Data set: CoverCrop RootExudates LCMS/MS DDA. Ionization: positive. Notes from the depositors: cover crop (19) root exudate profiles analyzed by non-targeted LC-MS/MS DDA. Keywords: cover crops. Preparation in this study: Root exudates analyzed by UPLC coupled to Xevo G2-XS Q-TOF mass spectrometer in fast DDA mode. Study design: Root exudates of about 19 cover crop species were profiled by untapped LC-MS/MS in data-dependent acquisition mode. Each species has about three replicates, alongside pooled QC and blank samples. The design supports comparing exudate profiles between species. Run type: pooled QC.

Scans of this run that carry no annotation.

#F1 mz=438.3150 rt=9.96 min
146.0913[6%] / 161.9813[9%] / 165.1153[10%] / 214.1227[9%] / 227.2019[100%]
228.2012[21%] / 255.2167[6%] / 300.1816[6%] / 309.2013[8%] / 317.1678[16%]
339.1610[22%] / 352.1696[9%] / 356.1925[9%] / 357.1519[14%] / 372.1808[7%]
399.2325[7%] / 402.3249[10%] / 421.2675[7%]

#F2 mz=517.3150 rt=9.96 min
84.0869[48%] / 89.0666[26%] / 100.9587[19%] / 109.1031[17%] / 141.0543[17%]
141.9975[26%] / 149.0240[17%] / 164.9363[17%] / 171.1183[17%] / 192.0506[21%]
275.1752[21%] / 325.1083[18%] / 331.1734[23%] / 335.2160[29%] / 339.1649[19%]
381.0835[17%] / 436.1540[17%] / 517.3096[100%]

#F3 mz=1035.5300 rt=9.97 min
371.1584[8%] / 371.1681[22%] / 472.3055[17%] / 688.3273[14%] / 719.3402[54%]
720.3441[14%] / 720.3650[15%] / 754.3044[8%] / 805.2647[8%] / 817.7507[13%]
823.3206[10%] / 936.7585[10%] / 955.2038[10%] / 972.8459[26%] / 990.4219[9%]
994.9237[8%] / 1018.4847[8%] / 1035.5437[100%]

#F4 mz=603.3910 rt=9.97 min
100.1172[88%] / 105.0724[71%] / 133.0865[88%] / 206.1439[71%] / 331.2587[56%]
343.1795[59%] / 361.2330[79%] / 371.1608[94%] / 371.1750[71%] / 387.1390[59%]
422.1574[100%] / 431.1664[71%] / 457.2304[82%] / 463.2555[59%] / 471.1775[72%]
514.9481[56%] / 542.3057[59%] / 584.8305[100%]

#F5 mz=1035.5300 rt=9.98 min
371.0941[32%] / 616.8040[33%] / 687.3361[95%] / 693.2347[43%] / 699.5434[37%]
719.2652[32%] / 719.3090[83%] / 719.3366[100%] / 720.3405[72%] / 749.7129[30%]
803.2359[30%] / 829.8154[37%] / 905.2030[30%] / 956.3353[43%] / 964.5466[48%]
993.3853[43%] / 995.5321[37%]

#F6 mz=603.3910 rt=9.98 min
105.0660[55%] / 178.1287[42%] / 187.1142[40%] / 207.1423[31%] / 296.7444[33%]
297.1794[30%] / 337.2310[42%] / 381.1049[34%] / 455.2914[69%] / 459.2901[100%]
493.2177[31%] / 522.0753[41%] / 523.1485[48%] / 527.3510[44%] / 530.2739[41%]
551.3770[35%] / 557.2830[41%] / 577.3857[33%]

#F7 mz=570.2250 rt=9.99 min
227.2017[100%] / 228.2047[11%]

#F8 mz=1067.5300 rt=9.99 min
105.9548[17%] / 593.4975[13%] / 629.7214[14%] / 700.3470[21%] / 700.3870[16%]
704.3254[24%] / 719.3475[100%] / 720.3377[27%] / 720.3766[17%] / 735.3040[13%]
735.3280[18%] / 827.6506[22%] / 857.1938[14%] / 904.8428[27%] / 1002.5220[15%]
1022.6184[23%] / 1027.5186[29%] / 1049.1504[22%]

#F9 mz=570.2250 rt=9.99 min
227.2020[100%] / 228.2061[9%]

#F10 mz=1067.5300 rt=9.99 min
371.1482[12%] / 371.1638[12%] / 432.3039[12%] / 534.0452[13%] / 536.2359[14%]
591.1845[12%] / 719.3435[100%] / 720.3339[38%] / 720.3476[14%] / 722.7832[14%]
742.4665[12%] / 908.4763[12%] / 953.4503[19%] / 1016.6812[13%] / 1022.4933[17%]
1027.5233[13%] / 1031.0287[26%] / 1045.8733[21%]

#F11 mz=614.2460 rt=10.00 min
89.0643[6%] / 227.2014[100%] / 227.2141[15%] / 228.2056[10%] / 359.2797[5%]
591.3394[6%]

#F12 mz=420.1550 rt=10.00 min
100.1066[9%] / 142.9411[22%] / 193.1576[5%] / 237.1870[6%] / 304.1935[9%]
325.1768[5%] / 332.7393[5%] / 339.1526[31%] / 339.1656[25%] / 339.3115[7%]
341.2696[100%] / 341.2849[35%] / 361.2744[18%] / 375.2017[6%] / 376.1619[9%]
379.2885[4%] / 380.2271[7%] / 398.2427[6%]

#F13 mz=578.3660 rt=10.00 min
153.0502[48%] / 186.0632[48%] / 289.1487[47%] / 294.2378[63%] / 312.1255[35%]
371.1710[100%] / 388.1458[37%] / 406.2682[55%] / 409.3338[44%] / 442.2652[40%]
452.8977[35%] / 459.2444[48%] / 477.3648[63%] / 487.2039[40%] / 496.1266[35%]
537.1112[42%] / 556.2945[39%] / 575.0825[45%]

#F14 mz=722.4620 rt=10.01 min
100.9507[32%] / 149.1377[47%] / 264.1597[29%] / 315.1881[44%] / 329.1626[34%]
380.2129[72%] / 399.0465[31%] / 431.8362[38%] / 448.9672[65%] / 493.5100[29%]
548.3420[37%] / 548.7977[100%] / 565.1989[37%] / 573.3953[32%] / 592.3881[35%]
660.8980[65%] / 663.3916[43%] / 704.3174[78%]

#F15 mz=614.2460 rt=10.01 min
133.0858[4%] / 227.2015[100%] / 228.2019[7%] / 228.2141[4%]

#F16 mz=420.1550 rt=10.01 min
142.9473[6%] / 162.1345[6%] / 174.0594[5%] / 215.0885[4%] / 294.0957[4%]
339.1583[26%] / 339.1728[14%] / 341.2698[100%] / 403.1873[4%] / 403.2381[4%]
403.2932[5%]

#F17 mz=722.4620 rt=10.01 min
105.0711[34%] / 141.0172[21%] / 291.2033[25%] / 317.2239[23%] / 350.1007[23%]
353.1901[22%] / 401.3271[21%] / 402.7582[27%] / 548.2953[100%] / 548.7935[54%]
549.3099[23%] / 551.8262[25%] / 559.3537[22%] / 585.2353[21%] / 604.5296[24%]
640.5401[31%] / 641.9979[61%] / 666.8386[21%]

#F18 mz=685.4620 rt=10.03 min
89.0620[5%] / 133.0819[12%] / 166.0912[5%] / 189.0513[5%] / 227.1970[82%]
227.2070[100%] / 228.1997[6%] / 228.2128[12%] / 368.1005[5%] / 371.1650[33%]
417.7565[7%] / 442.1863[10%] / 488.9639[6%] / 524.2191[5%] / 613.1367[5%]
619.4216[7%] / 627.2533[5%] / 645.4109[11%]

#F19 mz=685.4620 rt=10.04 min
89.0578[8%] / 133.0846[10%] / 227.1998[100%] / 227.2118[41%] / 228.2077[17%]
359.2894[4%] / 371.1607[13%] / 544.9021[4%]

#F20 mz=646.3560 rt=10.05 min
103.0791[22%] / 155.1080[17%] / 316.2293[17%] / 368.1255[27%] / 378.2299[21%]
483.3763[23%] / 484.3717[22%] / 505.3464[98%] / 505.3680[75%] / 506.3522[68%]
506.3676[22%] / 523.3690[22%] / 603.3141[67%] / 603.3336[67%] / 604.3441[54%]
616.3047[31%] / 635.9784[19%] / 646.3629[100%]

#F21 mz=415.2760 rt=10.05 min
89.0602[34%] / 93.0703[34%] / 95.0857[34%] / 121.1020[41%] / 139.1079[40%]
185.0506[34%] / 206.1667[98%] / 208.0245[38%] / 210.0826[38%] / 221.1070[84%]
259.1480[38%] / 276.0988[47%] / 291.1902[41%] / 299.1670[41%] / 352.6627[79%]
375.1861[36%] / 375.2206[43%] / 398.0417[100%]

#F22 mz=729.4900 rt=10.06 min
133.0854[10%] / 177.1113[12%] / 227.2005[100%] / 228.2058[18%] / 371.1678[6%]
696.9277[5%]

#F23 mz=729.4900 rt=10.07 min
81.0542[5%] / 89.0228[4%] / 133.0871[9%] / 227.1998[100%] / 227.2095[41%]
227.2260[11%] / 228.2035[14%] / 228.2116[8%] / 371.1564[5%] / 529.2512[7%]
555.3430[8%] / 647.9920[4%] / 690.4261[5%] / 703.0212[5%]

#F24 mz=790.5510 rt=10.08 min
133.0899[7%] / 177.1171[4%] / 227.2008[100%] / 228.2055[12%] / 359.2774[5%]
443.2054[35%] / 773.5038[4%] / 773.5275[4%] / 773.5596[8%] / 774.5707[7%]

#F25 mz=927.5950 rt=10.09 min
279.2959[8%] / 515.2224[9%] / 580.4764[6%] / 697.1003[5%] / 721.2057[5%]
722.3366[6%] / 778.5523[5%] / 805.3037[5%] / 829.4388[5%] / 842.3192[5%]
845.3168[6%] / 861.2557[5%] / 875.3699[5%] / 881.2354[6%] / 887.2438[12%]
888.5084[6%] / 905.9908[5%] / 927.6036[100%]

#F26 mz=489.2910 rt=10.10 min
207.1747[7%] / 237.8394[4%] / 365.1374[8%] / 365.1511[8%] / 366.1505[100%]
367.1405[39%] / 371.1854[4%] / 408.2090[9%] / 489.2941[11%]

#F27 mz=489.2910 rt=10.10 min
116.0843[5%] / 164.9302[6%] / 207.0617[6%] / 253.1057[5%] / 345.1017[6%]
365.1469[60%] / 365.9999[6%] / 366.1458[100%] / 366.1609[57%] / 367.1470[35%]
368.1353[8%] / 371.1830[20%] / 385.1656[9%] / 398.2156[7%] / 430.2375[8%]
438.2849[6%] / 468.8746[7%] / 489.2921[18%]

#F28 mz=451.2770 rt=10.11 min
303.2405[5%] / 324.9779[8%] / 339.2141[4%] / 371.1632[100%]

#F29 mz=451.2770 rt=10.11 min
111.0860[11%] / 155.0905[6%] / 217.0398[5%] / 238.1076[4%] / 242.1641[5%]
285.1860[7%] / 371.1642[100%] / 433.2903[9%]

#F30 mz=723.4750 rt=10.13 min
131.0668[1%] / 210.0865[2%] / 252.9669[1%] / 339.3689[1%] / 485.2458[1%]
494.2549[2%] / 506.1899[3%] / 552.3672[1%] / 583.2866[1%] / 596.2988[2%]
638.3516[2%] / 640.2568[1%] / 641.0538[1%] / 643.0150[1%] / 651.0717[1%]
664.0654[1%] / 693.9580[2%] / 723.4850[100%]

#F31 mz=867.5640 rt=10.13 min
115.0713[3%] / 329.1108[3%] / 462.2689[4%] / 524.1846[5%] / 601.8616[3%]
729.3039[3%] / 777.6364[4%] / 795.0632[4%] / 804.5361[3%] / 828.2783[3%]
845.4278[5%] / 848.3057[4%] / 849.4151[3%] / 850.3500[3%] / 851.0963[3%]
859.4439[5%] / 859.9816[4%] / 867.5660[100%]

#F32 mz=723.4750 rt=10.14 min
210.0835[4%] / 238.1226[14%] / 394.9357[4%] / 428.1176[4%] / 460.6902[4%]
467.3356[4%] / 504.3433[6%] / 510.9232[8%] / 519.1867[4%] / 571.2950[4%]
600.8809[4%] / 602.8571[6%] / 662.3224[6%] / 687.3026[9%] / 692.8220[15%]
706.4710[4%] / 716.4358[5%] / 723.4761[100%]

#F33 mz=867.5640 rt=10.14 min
343.2242[6%] / 416.1227[7%] / 426.6768[8%] / 444.1938[6%] / 455.2373[9%]
488.2400[19%] / 495.0280[9%] / 541.2764[7%] / 733.1912[6%] / 745.9364[11%]
751.2866[10%] / 775.3660[15%] / 794.3710[9%] / 819.7901[19%] / 833.0759[10%]
851.4987[10%] / 858.8860[8%] / 867.5594[100%]

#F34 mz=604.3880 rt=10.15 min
85.1007[33%] / 103.0400[100%] / 130.0339[31%] / 133.0837[52%] / 165.0894[40%]
191.0983[38%] / 219.1264[27%] / 245.1953[31%] / 247.2047[28%] / 291.2410[61%]
315.1808[43%] / 317.2433[38%] / 337.2407[36%] / 359.2234[69%] / 371.1674[27%]
385.0209[52%] / 429.1896[27%] / 565.3512[28%]

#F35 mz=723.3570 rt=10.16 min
277.1832[3%] / 287.0959[4%] / 291.2324[3%] / 299.0334[3%] / 440.2722[3%]
468.7212[3%] / 484.7009[4%] / 505.7693[4%] / 578.0422[3%] / 603.1848[3%]
642.4566[3%] / 644.5067[3%] / 657.1949[3%] / 677.2802[4%] / 681.2915[3%]
705.4268[4%] / 714.9193[3%] / 723.3572[100%]

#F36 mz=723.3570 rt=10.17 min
131.0706[4%] / 175.0902[3%] / 189.0870[3%] / 238.1179[3%] / 288.1261[4%]
312.0831[3%] / 371.1549[4%] / 405.3104[3%] / 429.1732[3%] / 435.2339[3%]
469.1159[3%] / 525.2665[4%] / 562.3377[3%] / 569.3182[4%] / 584.4977[7%]
677.1182[4%] / 707.4840[3%] / 723.3665[100%]

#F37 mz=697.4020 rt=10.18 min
156.1369[7%] / 220.1325[7%] / 222.1527[8%] / 273.8169[11%] / 297.1526[13%]
419.2831[7%] / 442.1968[7%] / 496.2734[21%] / 515.2456[7%] / 554.3239[7%]
573.2172[17%] / 576.0257[7%] / 607.4297[7%] / 697.4005[100%]

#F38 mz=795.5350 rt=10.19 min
113.0556[33%] / 167.1026[33%] / 282.1420[35%] / 514.7514[83%] / 545.3834[33%]
635.7255[32%] / 662.3544[32%] / 663.3002[60%] / 674.1800[33%] / 679.3401[37%]
692.9790[33%] / 710.9641[48%] / 732.3359[33%] / 751.2974[35%] / 773.6098[100%]
775.3813[35%] / 782.3966[33%] / 791.7956[35%]

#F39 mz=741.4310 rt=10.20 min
83.0776[7%] / 89.0635[7%] / 154.0537[7%] / 389.2391[7%] / 403.1148[8%]
415.1034[7%] / 419.1652[7%] / 429.1258[14%] / 449.1623[6%] / 525.1539[8%]
532.9614[10%] / 553.2917[7%] / 602.8506[11%] / 611.9996[7%] / 668.0614[11%]
683.3513[8%] / 697.2558[12%] / 741.4318[100%]

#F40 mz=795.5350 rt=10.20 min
279.1541[9%] / 468.1143[5%] / 469.3012[5%] / 482.5550[5%] / 484.2725[5%]
507.3421[4%] / 572.2878[5%] / 599.1436[7%] / 602.8747[6%] / 612.9483[7%]
629.8099[6%] / 706.1774[6%] / 711.8547[6%] / 713.3417[5%] / 717.6895[5%]
750.4039[5%] / 778.4549[5%] / 795.5447[100%]

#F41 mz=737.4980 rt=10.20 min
129.0582[6%] / 222.1326[15%] / 260.1608[18%] / 387.1428[16%] / 425.1951[7%]
431.1277[6%] / 467.2098[12%] / 525.3190[8%] / 550.2797[7%] / 552.3392[9%]
586.8275[5%] / 620.0148[7%] / 651.9277[14%] / 677.3309[12%] / 678.4404[9%]
687.3922[8%] / 693.1975[7%] / 737.5044[100%]

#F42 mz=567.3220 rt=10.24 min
99.0782[62%] / 119.0915[83%] / 145.0626[50%] / 150.9827[79%] / 155.1068[42%]
219.0260[56%] / 232.1262[73%] / 311.0568[58%] / 367.2286[62%] / 371.1588[92%]
378.8682[56%] / 453.1519[50%] / 459.1499[46%] / 483.2418[100%] / 485.0993[73%]
485.1860[63%] / 486.0988[44%] / 517.3044[48%]

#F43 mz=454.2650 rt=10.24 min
133.0940[10%] / 175.0757[9%] / 225.1173[12%] / 234.0272[12%] / 244.0733[24%]
261.1620[8%] / 298.3127[9%] / 342.1296[9%] / 362.1941[7%] / 371.1613[24%]
372.1577[67%] / 372.1735[100%] / 373.1538[20%] / 373.1686[19%] / 413.2524[8%]
414.2348[20%] / 417.3149[8%] / 425.1897[8%]

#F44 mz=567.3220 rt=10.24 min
101.0612[23%] / 101.0680[46%] / 186.1236[22%] / 203.0411[20%] / 280.1956[18%]
284.9651[19%] / 302.2814[19%] / 378.4073[20%] / 381.1875[43%] / 397.3988[24%]
407.2077[20%] / 503.9060[24%] / 527.2538[23%] / 527.3669[20%] / 527.9876[35%]
529.2594[20%] / 549.3696[23%] / 567.3160[100%]

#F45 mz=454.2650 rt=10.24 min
101.1207[7%] / 371.1649[15%] / 371.1736[6%] / 372.1698[100%] / 373.1535[21%]
373.1768[6%] / 401.2803[5%] / 408.3043[10%] / 413.1928[8%] / 414.2547[4%]
414.2670[7%]

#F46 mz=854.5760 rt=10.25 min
131.0750[42%] / 133.0946[66%] / 154.0755[27%] / 177.1170[76%] / 216.1066[38%]
292.2259[28%] / 360.7652[30%] / 365.2044[34%] / 381.1235[31%] / 437.0692[32%]
477.1966[31%] / 633.5470[37%] / 794.4297[100%] / 804.4106[82%] / 812.9313[28%]
815.3941[42%] / 837.5559[66%] / 839.9434[38%]

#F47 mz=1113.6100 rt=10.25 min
381.1732[30%] / 401.1706[49%] / 695.3736[61%] / 757.4153[32%] / 766.5077[32%]
846.1375[30%] / 849.1161[30%] / 879.3641[42%] / 901.6952[30%] / 1014.1840[46%]
1015.1009[34%] / 1015.2615[30%] / 1026.9932[36%] / 1083.4166[41%] / 1087.5518[100%]

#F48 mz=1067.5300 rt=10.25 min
371.1552[4%] / 371.1697[5%] / 449.1143[6%] / 460.9353[5%] / 636.3176[7%]
680.3977[5%] / 719.3250[21%] / 719.3678[5%] / 767.7362[6%] / 782.7886[5%]
873.8883[6%] / 895.5150[6%] / 903.8365[7%] / 984.9378[6%] / 1014.6301[6%]
1023.3439[5%] / 1037.4109[7%] / 1067.5164[100%]

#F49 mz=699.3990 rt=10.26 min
101.0573[4%] / 127.0543[10%] / 249.1874[4%] / 289.2145[7%] / 312.2671[5%]
333.2992[5%] / 351.2178[6%] / 371.1612[8%] / 446.1147[6%] / 456.2642[4%]
483.1957[9%] / 501.0942[5%] / 586.0148[5%] / 586.7651[5%] / 655.4255[4%]
665.4304[4%] / 669.6492[7%] / 699.4085[100%]

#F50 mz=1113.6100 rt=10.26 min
153.1183[20%] / 387.1310[16%] / 613.3063[34%] / 719.3258[15%] / 740.1666[27%]
752.8497[17%] / 778.6540[16%] / 872.3605[20%] / 899.6223[33%] / 934.0099[20%]
938.3959[16%] / 1041.8177[25%] / 1069.3519[16%] / 1096.6233[16%] / 1113.6025[100%]

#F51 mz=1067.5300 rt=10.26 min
624.3116[18%] / 701.3746[41%] / 711.0657[21%] / 719.3453[100%] / 720.3440[20%]
774.1763[22%] / 847.7772[44%] / 857.3810[22%] / 887.6159[24%] / 904.8821[22%]
917.0952[24%] / 945.0731[20%] / 949.9659[34%] / 959.3854[20%] / 965.5460[21%]
983.1152[23%] / 989.8385[31%] / 1047.2611[36%]

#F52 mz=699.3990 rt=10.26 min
59.0467[3%] / 170.1259[12%] / 210.0950[3%] / 221.1141[4%] / 259.1732[5%]
340.2145[5%] / 356.1845[3%] / 371.1624[5%] / 374.1665[6%] / 378.0210[4%]
386.1265[7%] / 395.9087[5%] / 414.1994[4%] / 445.2834[3%] / 541.1296[6%]
571.0991[4%] / 652.7583[4%] / 699.4054[100%]

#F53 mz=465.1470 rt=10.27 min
339.0629[6%] / 385.2925[100%] / 385.3181[16%] / 386.2987[47%]

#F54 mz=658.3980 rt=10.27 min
144.0697[4%] / 188.0999[5%] / 245.1562[5%] / 371.1524[7%] / 387.1340[3%]
394.1639[3%] / 411.4091[4%] / 444.9519[4%] / 485.2841[3%] / 485.7939[6%]
486.7422[7%] / 490.3001[6%] / 502.2086[5%] / 510.2392[4%] / 514.3618[4%]
573.2599[4%] / 598.3842[5%] / 658.4052[100%]

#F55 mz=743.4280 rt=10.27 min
117.0938[3%] / 175.1360[7%] / 177.1209[4%] / 239.1282[3%] / 274.9002[3%]
387.1453[4%] / 562.4144[3%] / 570.3698[5%] / 570.8666[3%] / 628.3192[4%]
645.2867[3%] / 663.0508[5%] / 678.0347[4%] / 683.4536[3%] / 685.4510[3%]
703.2626[3%] / 703.3729[8%] / 743.4370[100%]

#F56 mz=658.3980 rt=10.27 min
81.0709[49%] / 144.0800[58%] / 172.1122[60%] / 201.0372[65%] / 237.1144[49%]
299.1166[56%] / 314.2705[51%] / 319.2203[47%] / 358.0487[63%] / 371.1540[100%]
428.1752[47%] / 451.1211[65%] / 465.2456[47%] / 470.2368[47%] / 556.2590[51%]
601.1760[63%] / 628.2753[70%] / 641.4769[49%]

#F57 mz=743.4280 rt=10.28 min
127.0644[3%] / 168.1061[4%] / 199.1324[5%] / 387.1261[4%] / 396.9940[6%]
487.2745[3%] / 489.2357[3%] / 516.4147[4%] / 599.3438[3%] / 602.3405[4%]
618.2361[3%] / 624.2766[5%] / 645.3968[4%] / 703.3603[7%] / 707.2000[4%]
726.2354[3%] / 735.8586[3%] / 743.4351[100%]

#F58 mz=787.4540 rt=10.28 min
117.0919[5%] / 255.1377[4%] / 294.1894[5%] / 371.1743[5%] / 553.1609[5%]
570.3590[5%] / 603.2885[5%] / 614.3872[6%] / 645.1128[5%] / 658.7842[18%]
684.8294[6%] / 687.3719[7%] / 721.3470[6%] / 741.4540[6%] / 751.3958[7%]
756.9141[4%] / 787.4427[40%] / 787.4647[100%]

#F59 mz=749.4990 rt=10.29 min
89.0548[26%] / 89.0627[100%] / 133.0809[27%] / 133.0926[46%] / 177.1218[27%]
245.1893[63%] / 255.1628[29%] / 268.9634[35%] / 291.2453[27%] / 371.1604[28%]
385.1823[40%] / 401.2343[29%] / 429.1383[27%] / 555.3918[36%] / 573.2661[42%]
645.4122[27%] / 725.7318[36%] / 749.5009[27%]

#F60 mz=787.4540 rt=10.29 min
188.1058[2%] / 192.0029[2%] / 280.9050[2%] / 340.1866[2%] / 431.2661[2%]
439.1661[2%] / 465.1273[2%] / 468.3736[5%] / 472.1753[2%] / 476.3417[2%]
589.6289[2%] / 600.2980[2%] / 713.1150[2%] / 739.9178[3%] / 740.3481[4%]
743.4320[5%] / 772.5108[2%] / 787.4626[100%]

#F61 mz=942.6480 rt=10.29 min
177.1131[5%] / 193.1549[4%] / 515.2349[5%] / 614.6569[5%] / 617.4915[8%]
754.3899[9%] / 823.7474[4%] / 838.3058[4%] / 875.3748[5%] / 892.3250[5%]
896.3006[9%] / 897.3120[4%] / 901.6158[4%] / 910.7451[5%] / 923.4739[4%]
925.6208[12%] / 926.6362[7%] / 942.6429[100%]

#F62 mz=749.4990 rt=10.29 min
89.0662[61%] / 121.0600[29%] / 131.0735[53%] / 133.0857[100%] / 147.0813[82%]
175.1348[38%] / 177.1155[64%] / 270.1333[32%] / 273.2188[29%] / 291.2531[40%]
471.3016[52%] / 514.9690[32%] / 523.3527[40%] / 559.2675[35%] / 624.0629[51%]
652.3843[31%] / 707.2054[28%] / 749.5032[39%]

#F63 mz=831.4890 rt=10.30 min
117.0932[26%] / 129.1005[34%] / 165.0936[40%] / 175.1390[100%] / 350.2201[33%]
368.2878[28%] / 371.1627[26%] / 544.0350[29%] / 549.1744[34%] / 683.3502[29%]
731.0572[42%] / 749.9583[33%] / 750.9670[26%] / 774.4042[26%] / 787.4228[26%]
791.2479[36%] / 802.2194[37%] / 818.4272[42%]

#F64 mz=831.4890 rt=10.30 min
118.0969[3%] / 461.2209[5%] / 487.2404[3%] / 515.8146[12%] / 545.0550[3%]
551.8393[4%] / 573.3275[3%] / 601.4090[4%] / 655.9525[3%] / 659.2657[4%]
660.1868[3%] / 705.1940[4%] / 710.2667[5%] / 732.2916[3%] / 768.4494[3%]
791.2473[6%] / 802.0766[4%] / 831.4839[100%]

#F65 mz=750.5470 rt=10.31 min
211.1031[69%] / 241.0837[92%] / 366.2988[83%] / 369.1558[86%] / 371.1615[61%]
371.2596[86%] / 505.2108[64%] / 566.1995[100%] / 573.3372[86%] / 588.0108[78%]
609.9852[67%] / 666.9722[92%] / 687.9152[72%] / 690.4005[67%] / 702.7094[67%]
712.2531[78%] / 728.5296[100%] / 736.0200[78%]

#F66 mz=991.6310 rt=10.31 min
125.9827[77%] / 356.2894[60%] / 397.2046[60%] / 540.2266[60%] / 555.7419[100%]
565.1632[60%] / 574.2104[77%] / 717.9200[70%] / 771.0865[93%] / 838.6405[67%]
855.5475[67%] / 868.0646[63%] / 945.5962[60%] / 946.2592[80%] / 957.4216[70%]
961.9764[83%] / 981.4922[73%]

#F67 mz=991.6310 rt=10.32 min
221.1347[3%] / 469.0929[3%] / 504.2087[4%] / 536.7385[4%] / 633.9874[4%]
658.3948[4%] / 726.3588[7%] / 771.4156[3%] / 792.9172[3%] / 864.2863[3%]
866.7145[3%] / 871.8056[5%] / 909.9901[3%] / 925.4934[3%] / 934.4786[6%]
939.7847[3%] / 977.1603[4%] / 991.6294[100%]

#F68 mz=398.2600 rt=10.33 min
103.0429[12%] / 105.0726[29%] / 121.0635[13%] / 121.0740[10%] / 121.0987[10%]
133.0655[42%] / 135.0759[16%] / 135.0819[9%] / 149.0716[21%] / 149.0942[100%]
177.0883[22%] / 177.0946[60%] / 178.0916[11%] / 178.1064[11%] / 203.1429[8%]
241.1053[9%] / 265.1593[7%] / 316.2365[14%]

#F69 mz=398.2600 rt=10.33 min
103.0344[8%] / 103.0405[15%] / 104.0444[8%] / 121.0650[8%] / 121.0702[18%]
133.0598[32%] / 133.0682[23%] / 135.0827[21%] / 147.0733[7%] / 149.0571[8%]
149.0674[15%] / 149.0972[100%] / 150.0939[9%] / 159.0908[8%] / 177.0861[23%]
177.0958[54%] / 241.1094[11%] / 310.0771[7%]

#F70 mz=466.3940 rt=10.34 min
107.0473[10%] / 110.0832[14%] / 124.0730[8%] / 124.0824[35%] / 188.1123[9%]
237.0434[10%] / 247.0611[10%] / 367.1815[8%] / 385.1820[58%] / 385.3028[46%]
385.3528[12%] / 386.2952[49%] / 395.8430[11%] / 420.2111[9%] / 425.2189[42%]
425.2341[100%] / 426.2234[17%] / 426.2416[33%]

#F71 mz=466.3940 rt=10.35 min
81.0693[9%] / 112.1129[14%] / 165.0891[6%] / 209.0362[8%] / 209.0871[6%]
237.0900[11%] / 340.2029[9%] / 355.1601[7%] / 360.2046[9%] / 362.3186[7%]
362.8497[5%] / 380.7572[9%] / 384.3416[10%] / 385.1774[40%] / 386.2895[13%]
425.2278[100%] / 426.2300[17%] / 426.2488[9%]

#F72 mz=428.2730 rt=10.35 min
156.0631[84%] / 165.0395[66%] / 193.1088[59%] / 216.1327[59%] / 245.0774[66%]
271.1609[56%] / 271.1727[62%] / 296.1500[59%] / 301.2285[91%] / 304.8046[56%]
371.1585[100%] / 387.2605[88%] / 388.2075[94%] / 388.2736[56%]

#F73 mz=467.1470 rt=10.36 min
79.0559[20%] / 112.1141[10%] / 179.1871[11%] / 185.0945[8%] / 205.0165[8%]
221.2312[13%] / 279.1683[8%] / 282.1345[9%] / 342.9617[16%] / 356.1767[14%]
385.1766[100%] / 385.3589[18%] / 386.1230[9%] / 386.1855[9%] / 404.3324[11%]
426.2279[28%] / 426.2480[23%] / 427.7146[8%]

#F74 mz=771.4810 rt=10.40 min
133.0833[2%] / 207.1761[3%] / 258.9713[2%] / 299.7292[5%] / 399.7250[2%]
401.0242[3%] / 431.7557[2%] / 479.3060[2%] / 518.6220[10%] / 527.1249[3%]
527.6776[2%] / 558.8924[2%] / 690.6396[2%] / 690.8930[3%] / 692.3173[2%]
709.4370[3%] / 734.3978[9%] / 771.4802[100%]
